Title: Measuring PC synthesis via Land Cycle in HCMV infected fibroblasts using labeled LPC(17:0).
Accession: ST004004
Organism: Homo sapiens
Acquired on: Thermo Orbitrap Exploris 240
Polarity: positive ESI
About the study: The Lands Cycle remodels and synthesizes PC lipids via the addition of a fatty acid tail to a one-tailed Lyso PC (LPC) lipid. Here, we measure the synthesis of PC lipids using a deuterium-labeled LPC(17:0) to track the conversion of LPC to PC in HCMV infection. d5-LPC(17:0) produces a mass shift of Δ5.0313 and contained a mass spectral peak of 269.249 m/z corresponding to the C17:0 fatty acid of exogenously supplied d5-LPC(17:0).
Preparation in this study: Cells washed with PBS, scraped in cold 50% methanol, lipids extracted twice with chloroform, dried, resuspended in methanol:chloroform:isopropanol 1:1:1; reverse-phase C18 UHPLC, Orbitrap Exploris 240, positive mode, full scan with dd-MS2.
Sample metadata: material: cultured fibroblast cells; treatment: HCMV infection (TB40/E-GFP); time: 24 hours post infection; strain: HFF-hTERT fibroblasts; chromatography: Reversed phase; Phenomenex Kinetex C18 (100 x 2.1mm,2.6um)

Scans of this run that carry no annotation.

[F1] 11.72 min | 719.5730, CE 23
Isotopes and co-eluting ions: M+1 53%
719.5721:100 351.2293:14

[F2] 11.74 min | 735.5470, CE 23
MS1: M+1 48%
735.5561:100 614.4228:9 582.5453:9 320.3913:8 262.7507:9

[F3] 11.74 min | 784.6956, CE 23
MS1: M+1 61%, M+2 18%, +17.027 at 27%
784.6839:94 777.0720:42 553.3111:35 473.0247:36 279.2195:31 228.9627:42 202.0893:59 184.0734:71 129.8963:35 120.0579:34 102.1280:33 88.1123:100

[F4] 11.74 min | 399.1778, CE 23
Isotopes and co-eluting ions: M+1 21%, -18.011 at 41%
399.1773:100 134.1175:1 116.1070:1 57.0699:1

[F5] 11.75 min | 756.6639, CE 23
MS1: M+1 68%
285.0801:48 228.9666:100 202.0893:83 197.0268:45 135.9960:49

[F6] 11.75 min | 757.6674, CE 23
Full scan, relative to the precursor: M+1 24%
633.0309:7 525.0730:8 503.1080:60 429.0890:83 415.0368:47 359.0277:36 355.0696:45 341.0187:13 299.0616:100 295.1042:9 281.0514:34 239.0957:14 228.9646:16 225.0431:11 221.0851:15 184.0732:14 167.0560:12 83.9879:6

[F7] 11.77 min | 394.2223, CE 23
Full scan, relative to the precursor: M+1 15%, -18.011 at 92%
356.1427:38 228.9680:100 115.9648:32 113.8419:34 55.9429:33

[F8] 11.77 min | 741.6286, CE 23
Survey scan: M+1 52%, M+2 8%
512.1293:59 371.1660:57 346.7773:56 214.1194:52 202.0894:100 179.0550:50 100.0391:57

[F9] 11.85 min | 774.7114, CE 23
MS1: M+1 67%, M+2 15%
556.4996:5 468.8080:5 425.3493:5 421.6917:6 277.1441:5 228.9646:10 184.0733:100 141.1426:5 131.8215:5 102.1279:7 101.9833:4 98.8597:5

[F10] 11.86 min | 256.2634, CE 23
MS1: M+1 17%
256.2633:100 202.0778:1

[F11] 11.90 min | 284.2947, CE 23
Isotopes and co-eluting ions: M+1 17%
284.2945:100

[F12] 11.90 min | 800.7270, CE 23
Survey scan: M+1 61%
694.5848:9 676.3550:10 580.0991:10 447.9798:11 399.0781:13 228.9615:12 184.0737:29 102.1277:100

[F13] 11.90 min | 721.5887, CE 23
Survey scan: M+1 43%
721.5879:100 353.2451:12

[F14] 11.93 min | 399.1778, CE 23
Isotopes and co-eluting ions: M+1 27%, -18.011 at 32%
399.1776:100 381.3564:1 380.3522:1 228.9733:1 228.9595:1 202.0660:1 134.1176:1 127.1117:1 116.1070:1

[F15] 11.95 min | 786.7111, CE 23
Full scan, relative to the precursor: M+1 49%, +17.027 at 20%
786.7020:55 545.2096:11 300.6978:11 205.9187:12 202.0891:21 184.0730:100 169.0490:11 88.1122:17

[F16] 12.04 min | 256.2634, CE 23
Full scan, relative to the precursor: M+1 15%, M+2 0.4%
256.2632:100

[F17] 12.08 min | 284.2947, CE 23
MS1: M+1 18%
284.2946:100

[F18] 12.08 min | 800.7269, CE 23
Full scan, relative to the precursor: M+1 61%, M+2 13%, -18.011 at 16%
800.7269:44 203.8028:34 184.0736:99 134.8315:36 102.1279:100

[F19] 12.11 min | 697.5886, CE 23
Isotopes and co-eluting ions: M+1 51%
697.5886:100 329.2451:12

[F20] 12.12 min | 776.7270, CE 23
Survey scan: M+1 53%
713.4946:20 591.5292:37 465.9514:19 456.2548:21 412.8378:21 381.4111:22 325.0793:22 280.0925:19 249.8179:20 228.9715:29 228.9596:33 193.9014:17 184.0734:100 102.1277:20

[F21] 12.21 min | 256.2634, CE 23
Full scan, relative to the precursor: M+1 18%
256.2631:100

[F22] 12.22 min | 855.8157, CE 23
599.5006:74 585.4845:23 584.5659:32 582.5498:64 577.5189:20 573.4844:32 570.5492:25 568.5338:100 556.5342:23

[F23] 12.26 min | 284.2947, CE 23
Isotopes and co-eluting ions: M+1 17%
284.2946:100 228.9670:1

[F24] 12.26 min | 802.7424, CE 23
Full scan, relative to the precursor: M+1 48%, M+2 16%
770.3517:31 673.9800:37 262.1687:26 259.7948:26 228.9664:93 202.0895:63 184.0735:52 102.1277:100 94.9206:34

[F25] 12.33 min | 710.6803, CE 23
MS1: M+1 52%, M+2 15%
656.8622:17 295.9276:16 289.0546:15 228.9632:100 202.0893:30 182.8112:18

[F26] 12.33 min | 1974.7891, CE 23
674.5917:51 673.5882:100 305.2446:5

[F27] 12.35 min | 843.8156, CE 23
587.5005:36 584.5660:7 573.4846:27 570.5497:100 565.5178:13 556.5344:77 551.5031:10

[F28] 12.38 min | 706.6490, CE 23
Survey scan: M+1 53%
300.3496:73 287.8102:65 228.9641:86 191.2255:56 186.1955:84 184.0734:100 86.1033:79 75.0026:73

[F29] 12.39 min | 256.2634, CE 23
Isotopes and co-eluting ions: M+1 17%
256.2633:100

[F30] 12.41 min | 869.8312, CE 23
613.5156:10 599.5000:17 596.5654:49 587.5010:11 584.5654:17 582.5497:100 577.5174:5 570.5496:45 568.5327:5

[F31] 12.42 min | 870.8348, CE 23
614.5184:13 600.5031:24 599.4987:9 597.5686:49 596.5647:22 588.5042:11 585.5695:16 584.5643:13 583.5529:100 582.5500:51 578.5244:7 571.5527:42 570.5502:22

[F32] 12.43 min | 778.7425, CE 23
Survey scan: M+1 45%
723.2947:29 535.7792:31 333.3961:30 303.9420:28 267.8037:27 230.1943:26 184.0734:100 103.9191:27 102.1279:93

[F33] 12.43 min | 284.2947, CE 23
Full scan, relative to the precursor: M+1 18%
284.2945:100

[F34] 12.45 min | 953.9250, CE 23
937.3187:3 936.8066:6 895.7695:5 869.7569:25 680.5687:5 666.5521:4 654.5525:39 653.5510:19 652.5377:35 651.5317:15 632.5712:6 630.5540:5 629.5484:4 626.5232:3 625.5237:2 606.5535:42 605.5495:27 604.5363:4 603.5344:5 546.4578:2 455.6726:2 341.3049:4 339.2895:3 314.2567:6 313.2527:9 295.2421:3 265.2529:3 215.1801:3 202.0895:5 201.1641:3 173.1331:3 134.9808:2 131.0859:2 121.1013:3 102.1277:100

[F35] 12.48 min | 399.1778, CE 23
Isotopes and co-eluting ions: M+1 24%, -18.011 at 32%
399.1775:100 381.3561:1 380.3522:1 202.0659:1 134.1174:1 127.1115:1 116.1068:1 81.0698:1 57.0698:1

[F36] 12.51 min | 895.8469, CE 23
625.5157:12 613.5162:20 610.5815:4 608.5654:54 599.5028:8 598.4900:3 596.5657:100 594.5471:5 591.5333:5

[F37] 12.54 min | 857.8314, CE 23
601.5158:14 587.5004:31 584.5654:44 579.5325:5 570.5497:100 565.5182:11 556.5339:5

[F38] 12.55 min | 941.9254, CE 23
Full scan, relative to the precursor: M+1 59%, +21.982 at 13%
857.7540:21 654.5515:14 653.5484:6 642.5530:3 641.5481:3 640.5373:12 639.5313:5 594.5535:10 593.5497:6 592.5367:6 313.2524:2 102.1276:100

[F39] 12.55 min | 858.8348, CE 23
602.5200:14 601.5157:8 588.5038:33 587.5008:15 585.5683:42 584.5661:18 580.5374:6 571.5532:100 570.5497:46 566.5226:12

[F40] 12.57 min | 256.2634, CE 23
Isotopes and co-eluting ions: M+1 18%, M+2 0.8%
256.2632:100
